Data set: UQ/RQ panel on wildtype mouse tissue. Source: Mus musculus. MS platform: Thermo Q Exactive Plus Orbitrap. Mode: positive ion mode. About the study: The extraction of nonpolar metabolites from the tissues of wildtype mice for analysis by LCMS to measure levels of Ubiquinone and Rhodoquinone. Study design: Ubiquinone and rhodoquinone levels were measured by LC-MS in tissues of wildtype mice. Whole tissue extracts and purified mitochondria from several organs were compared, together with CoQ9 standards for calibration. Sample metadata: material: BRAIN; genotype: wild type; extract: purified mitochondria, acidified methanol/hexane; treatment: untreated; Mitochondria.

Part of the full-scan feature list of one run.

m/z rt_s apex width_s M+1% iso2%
860.617 38 2.0e5 1 - -
721.556 39 1.6e5 19 - -
720.551 40 4.6e5 50 - -
764.599 41 1.7e5 5 - -
814.537 41 2.0e5 1 - -
647.367 42 1.8e5 2 38 -
860.640 43 2.6e5 7 - -
764.619 43 2.1e5 2 - -
834.602 43 7.9e6 31 53 -
731.604 43 4.2e6 58 - -
812.614 43 1.9e6 141 - -
816.698 43 2.4e5 122 - -
887.564 44 6.1e5 167 - -
904.591 44 1.2e6 70 - -
759.571 44 2.9e5 41 - -
906.604 44 2.5e5 5 - -
909.545 44 2.7e5 6 65 -
785.587 44 5.3e5 52 - -
733.618 44 5.0e5 60 - -
888.570 44 3.4e5 126 - -
815.536 44 2.6e5 6 - -
905.595 44 6.7e5 33 - -
849.557 44 1.7e5 3 - -
732.613 44 1.8e6 55 - -
758.573 44 7.0e5 71 - -
856.587 44 3.9e5 26 53 -
774.547 44 1.9e5 2 - -
625.518 45 1.8e5 38 54 -
876.561 45 1.7e5 22 - -
872.558 45 1.7e5 4 65 -
772.518 45 4.6e5 3 45 -
798.539 45 1.0e6 4 55 26
848.557 45 2.8e5 3 - -
860.620 45 2.0e5 18 - -
814.516 45 4.2e5 18 - -
790.526 46 7.6e5 72 - -
860.644 46 2.1e5 1 - -
959.612 47 2.4e5 2 54 18
860.644 48 1.9e5 2 - -
813.592 49 3.1e5 18 - -
764.598 50 1.8e5 3 - -
748.581 50 1.7e5 33 - -
774.529 51 1.8e5 5 - -
764.621 53 1.9e5 2 - -
751.513 53 3.4e5 2 - -
774.528 55 1.7e5 1 - -
813.602 55 2.7e5 4 - -
774.529 56 1.7e5 2 - -
664.463 57 2.1e5 2 36 -
760.874 57 2.1e5 23 - -
774.549 57 1.7e5 1 - -
620.437 59 2.2e5 2 41 -
764.619 59 2.2e5 8 - -
760.359 60 1.7e5 1 - -
764.598 63 1.7e5 1 - -
774.529 65 2.0e5 12 - -
760.875 66 2.2e5 6 - -
813.593 66 2.8e5 12 - -
814.515 67 2.4e5 2 - -
774.550 69 1.7e5 1 - -
774.528 70 2.3e5 1 56 -
814.538 71 2.3e5 1 - -
774.529 71 2.3e5 6 - -
814.515 71 2.7e5 4 - -
839.536 74 1.9e5 37 - -
814.540 76 2.2e5 48 - -
760.875 76 2.3e5 11 - -
774.529 78 2.3e5 4 - -
778.570 79 2.1e6 129 - -
759.577 79 2.0e5 19 - -
814.516 80 2.1e5 1 - -
748.598 82 1.8e5 1 - -
760.810 82 1.9e5 2 - -
748.582 83 1.8e5 3 - -
760.359 83 2.0e5 1 - -
813.597 84 2.7e5 5 - -
760.810 84 1.7e5 1 - -
814.517 85 2.1e5 1 - -
774.528 85 2.6e5 11 - -
860.487 85 1.9e5 1 - -
760.875 87 2.5e5 10 - -
779.574 88 9.3e5 126 - -
760.875 90 2.5e5 4 - -
760.359 90 2.2e5 3 - -
813.595 90 2.7e5 15 - -
760.810 91 1.7e5 2 - -
748.597 92 1.9e5 10 - -
760.875 93 2.4e5 5 - -
860.488 93 1.7e5 1 - -
753.562 93 2.0e6 117 - -
774.529 95 2.3e5 1 - -
754.569 95 8.2e5 190 - -
752.559 95 4.1e6 119 - -
760.810 96 1.8e5 1 - -
748.596 96 1.8e5 9 - -
774.551 97 2.2e5 2 - -
760.359 99 2.0e5 2 - -
760.875 99 2.4e5 4 - -
759.578 101 1.9e5 12 - -
760.874 103 2.2e5 1 - -
790.552 105 4.3e5 2 - -
760.359 106 2.0e5 2 - -
774.528 106 1.9e5 1 - -
790.528 108 4.9e5 4 - -
760.875 109 2.4e5 9 - -
774.551 109 2.2e5 7 - -
760.359 109 2.2e5 2 - -
703.547 110 8.5e5 105 - -
906.615 111 1.7e5 69 - -
813.585 111 1.7e5 2 - -
790.552 111 4.5e5 2 - -
748.582 111 1.7e5 1 - -
760.809 112 1.8e5 1 - -
790.553 113 4.4e5 1 - -
790.529 113 4.9e5 2 - -
813.596 113 2.3e5 4 - -
760.876 113 2.4e5 1 - -
760.359 114 2.3e5 2 - -
750.540 115 1.7e5 26 - -
702.543 115 1.8e6 117 - -
760.359 116 2.0e5 1 - -
760.359 118 2.0e5 2 - -
774.552 118 2.0e5 3 - -
760.810 118 1.7e5 1 - -
813.593 119 2.2e5 3 - -
760.875 120 2.4e5 5 - -
774.552 121 2.0e5 1 - -
774.580 123 1.9e5 2 - -
760.875 123 2.6e5 3 - -
774.548 124 1.8e5 1 - -
760.360 126 2.3e5 1 - -
774.579 126 1.9e5 1 - -
774.552 126 2.1e5 1 - -
748.596 128 2.4e5 31 - -
760.359 128 3.2e5 5 - -
759.575 129 1.9e5 16 - -
757.557 129 1.0e6 11 - -
856.588 129 3.1e5 10 53 -
760.810 129 2.1e5 2 - -
756.554 129 2.2e6 11 - -
813.595 130 2.8e5 7 - -
774.582 130 2.1e5 2 - -
760.875 130 2.9e5 7 - -
926.757 130 1.7e5 113 - -
800.544 130 1.7e5 75 - -
750.540 130 1.9e5 16 - -
729.562 131 1.3e6 110 - -
816.708 131 1.8e5 1 - -
774.579 133 1.8e5 2 - -
813.568 134 1.7e5 2 - -
760.359 135 2.0e5 2 - -
774.584 136 2.0e5 8 - -
728.559 138 2.4e6 115 - -
760.810 140 1.9e5 2 - -
760.359 141 2.0e5 3 - -
760.809 142 1.9e5 2 - -
704.555 143 4.5e5 150 - -
760.809 144 1.9e5 1 - -
720.563 147 1.7e5 6 - -
705.560 149 1.8e5 129 - -
774.586 150 2.2e5 6 - -
720.565 150 1.7e5 4 - -
760.809 153 1.9e5 1 - -
760.809 155 2.0e5 1 - -
733.621 157 1.9e5 3 - -
760.358 158 1.9e5 2 - -
813.569 159 2.0e5 5 - -
750.539 159 1.8e5 30 - -
828.551 159 9.6e5 8 57 20
774.592 159 2.7e5 7 - -
856.588 159 2.2e5 8 - -
759.571 159 1.7e5 5 - -
760.809 159 2.3e5 3 - -
844.536 159 1.7e5 118 - -
774.613 160 2.7e5 2 - -
733.620 160 1.9e5 5 - -
816.697 160 1.9e5 2 - -
760.810 162 1.9e5 1 - -
885.549 163 1.7e5 107 - -
774.612 164 2.6e5 1 - -
790.558 165 6.2e5 53 - -
774.613 165 2.5e5 1 - -
816.702 168 1.7e5 12 - -
760.809 168 1.8e5 3 - -
774.591 171 2.2e5 1 - -
790.561 171 6.7e5 7 - -
854.568 173 1.7e5 11 53 -
760.809 174 2.0e5 7 - -
774.593 174 2.5e5 2 - -
790.541 175 6.8e5 1 - -
816.700 176 1.7e5 3 - -
760.358 176 2.0e5 1 - -
874.489 176 1.9e5 100 - -
790.562 176 6.5e5 2 - -
774.612 179 2.9e5 15 - -
858.520 180 6.2e5 116 65 -
836.540 180 1.1e7 129 53 -
774.591 182 2.2e5 3 - -
760.358 187 1.8e5 9 - -
816.697 195 2.0e5 12 - -
733.571 195 1.7e5 12 - -
838.543 195 1.8e6 129 - -
860.503 198 2.4e5 138 - -
839.543 199 4.4e5 118 - -
840.568 202 5.2e5 139 - -
876.561 209 2.2e5 134 - -
625.518 214 1.8e5 106 - -
841.576 217 2.5e5 135 - -
790.543 222 8.6e5 52 - -
812.596 227 7.1e5 13 - -
813.554 227 2.2e5 72 - -
791.544 228 4.5e5 203 - -
818.563 229 1.9e5 42 - -
814.669 230 1.7e5 35 - -
760.809 233 2.8e5 10 - -
761.358 235 2.0e5 14 - -
760.214 235 1.6e5 196 - -
804.552 235 9.4e5 9 50 -
760.585 236 6.9e7 17 47 17
734.569 236 2.8e7 17 44 11
782.568 236 2.2e7 15 48 15
810.598 236 1.3e7 17 50 -
806.568 236 9.6e6 17 54 -
832.583 236 4.1e6 15 56 -
812.616 236 2.1e6 12 - -
790.635 236 9.7e5 11 - -
760.872 236 4.6e5 17 50 -
707.542 236 4.6e5 16 24 -
830.566 236 3.2e5 6 49 -
734.778 236 2.2e5 15 43 -
854.564 236 2.0e5 6 50 -
734.840 236 2.0e5 17 44 -
760.956 236 1.8e5 9 131 -
782.866 236 1.6e5 13 - -
788.617 236 7.9e6 17 47 -
786.599 236 6.9e6 18 49 -
808.582 236 6.3e6 15 45 -
834.599 236 3.0e6 16 50 -
774.604 236 5.9e5 21 46 -
760.294 236 3.9e5 12 - -
734.296 236 1.8e5 13 44 -
721.571 236 1.7e5 18 - -
732.551 237 3.1e6 16 43 -
706.538 237 9.6e5 17 - -
815.705 237 5.4e5 22 49 -
761.693 237 5.2e5 8 - -
814.644 237 3.6e5 3 - -
761.808 237 1.9e5 10 - -
791.573 238 2.3e5 7 - -
839.521 239 2.8e5 4 - -
759.623 239 2.6e5 14 - -
720.569 240 3.9e5 19 - -
755.576 240 3.3e5 176 - -
757.575 240 2.3e5 4 - -
813.674 240 3.1e5 16 - -
820.599 240 1.8e5 14 - -
796.584 241 5.1e6 24 50 -
900.740 241 1.6e6 15 55 20
926.757 241 4.9e5 16 67 -
748.589 241 4.8e5 17 30 -
874.725 241 4.0e5 14 57 -
655.564 241 2.7e5 33 - -
605.546 241 1.7e5 121 - -
812.512 242 1.1e6 3 - -
814.523 242 1.8e5 4 - -
738.500 243 4.6e5 6 50 -
746.573 244 2.0e6 12 46 -
744.598 245 2.0e6 3 50 -
726.588 245 1.2e6 3 45 -
839.543 245 2.1e5 8 74 -
628.195 246 1.4e6 2 58 44
620.437 246 1.8e5 29 36 -
648.388 248 2.3e5 3 - -
628.498 249 2.0e5 12 35 -
728.605 250 2.9e6 2 45 -
710.596 250 9.6e5 3 48 15
750.589 250 6.0e5 5 56 -
766.552 250 2.5e5 115 45 -
672.520 250 1.9e5 14 52 -
632.486 252 2.4e5 12 73 -
752.580 252 1.9e5 3 - -
603.456 253 1.7e5 12 - -
702.215 255 1.6e6 2 65 51
632.395 255 9.4e5 2 47 -
615.369 255 6.8e5 2 43 12
607.390 255 3.6e5 4 40 -
934.565 255 2.6e5 6 58 -
794.610 255 6.1e5 4 51 -
772.631 255 5.9e5 4 49 17
754.625 255 3.8e5 4 54 -
690.527 256 3.1e5 10 74 -
720.553 256 2.8e5 9 - -
725.514 256 1.7e5 4 - -
846.639 257 3.4e5 5 51 -
825.667 257 2.3e5 5 - -
798.650 258 7.5e5 6 46 -
780.636 258 5.0e5 6 48 -
656.509 258 1.9e5 7 51 -
838.633 258 1.7e5 10 - -
820.627 259 6.7e5 6 51 -
782.565 259 6.1e5 4 - -
962.632 259 4.3e5 4 63 22
804.637 259 6.8e5 4 55 -
782.660 259 6.1e5 5 52 -
764.649 259 3.1e5 3 - -
738.637 259 1.7e5 4 40 -
757.647 259 1.6e5 2 - -
778.610 260 3.7e5 2 - -
682.451 260 3.2e5 2 - -
661.507 260 2.7e5 11 76 -
619.412 260 2.1e5 2 - -
830.649 261 7.7e5 3 53 -
695.444 261 5.4e5 2 - -
719.547 261 3.2e5 9 78 -
777.585 261 3.0e5 9 73 -
790.662 261 3.0e5 4 49 -
696.474 262 1.9e6 2 - -
724.505 262 5.0e5 2 46 -
807.111 262 1.7e5 6 41 -
679.450 262 3.7e6 2 - -
776.234 262 1.2e6 2 74 61
812.670 262 3.4e5 4 50 -
832.673 262 3.3e5 2 - -
834.642 262 3.3e5 3 - -
794.649 262 2.6e5 2 - -
749.070 262 2.4e5 8 27 -
752.526 262 1.8e5 4 - -
748.587 263 7.4e5 2 - -
753.547 263 6.4e5 2 45 -
835.634 263 2.8e5 6 - -
836.659 263 2.0e5 5 - -
774.610 263 9.7e5 2 51 -
779.562 263 7.8e5 3 - -
807.593 263 1.8e5 4 - -
808.677 264 1.5e6 7 53 -
864.635 264 7.1e5 4 56 26
782.669 265 1.3e6 3 - -
838.617 265 5.2e5 4 49 22
602.492 267 1.6e5 3 - -
647.423 267 1.2e6 2 44 -
649.403 268 8.6e5 3 42 11
694.458 268 1.8e5 4 - -
855.741 269 1.8e6 3 57 -
663.452 270 3.8e5 4 66 -
883.777 270 3.3e5 3 - -
672.536 270 2.7e5 3 44 -
871.744 270 2.0e5 6 - -
888.627 270 1.9e5 2 - -
810.686 270 5.5e7 5 52 16
792.672 270 2.1e7 5 54 15
784.672 270 1.1e7 4 51 -
630.618 270 6.5e6 5 47 12
766.660 270 3.9e6 3 51 -
648.629 270 3.0e6 5 49 -
765.588 270 1.4e6 4 - -
604.603 270 1.3e6 3 - -
612.608 270 8.2e5 6 47 -
622.612 270 6.3e5 4 - -
739.574 270 6.3e5 4 - -
810.997 270 3.7e5 5 - -
641.367 270 3.6e5 57 33 -
831.670 270 2.5e5 5 - -
729.419 270 2.2e5 65 - -
832.663 271 5.2e7 5 53 19
760.586 271 2.7e7 5 46 17
848.650 271 1.1e7 5 54 -
806.663 271 8.5e6 4 - -
800.662 271 6.3e6 5 54 58
796.686 271 5.1e6 4 51 25
826.676 271 4.8e6 5 51 -
788.617 271 3.7e6 5 50 14
786.605 271 2.4e6 5 - -
900.742 271 1.8e6 5 59 18
809.668 271 1.5e6 5 - -
634.615 271 1.4e6 3 41 14
620.598 271 1.4e6 5 46 -
787.594 271 1.3e6 3 - -
783.668 271 1.2e6 5 - -
646.615 271 9.4e5 5 43 -
864.635 271 6.6e5 5 - -
640.624 271 6.2e5 4 41 -
768.677 271 6.0e5 3 - -
840.690 271 4.9e5 6 54 -
874.732 271 4.8e5 5 62 -
652.626 271 4.3e5 3 - -
832.333 271 3.7e5 5 - -
664.623 271 3.7e5 5 52 -
832.991 271 3.3e5 5 - -
810.934 271 3.1e5 5 - -
817.699 271 2.6e5 4 - -
602.589 271 2.5e5 5 - -
832.926 271 2.5e5 5 - -
628.604 271 2.2e5 6 - -
764.516 271 2.2e5 4 - -
757.612 271 2.0e5 4 - -
836.659 271 1.2e7 4 54 18
814.678 271 7.0e6 4 52 18
746.572 271 2.4e6 4 45 -
752.557 271 8.5e5 3 46 -
728.560 271 8.2e5 4 45 -
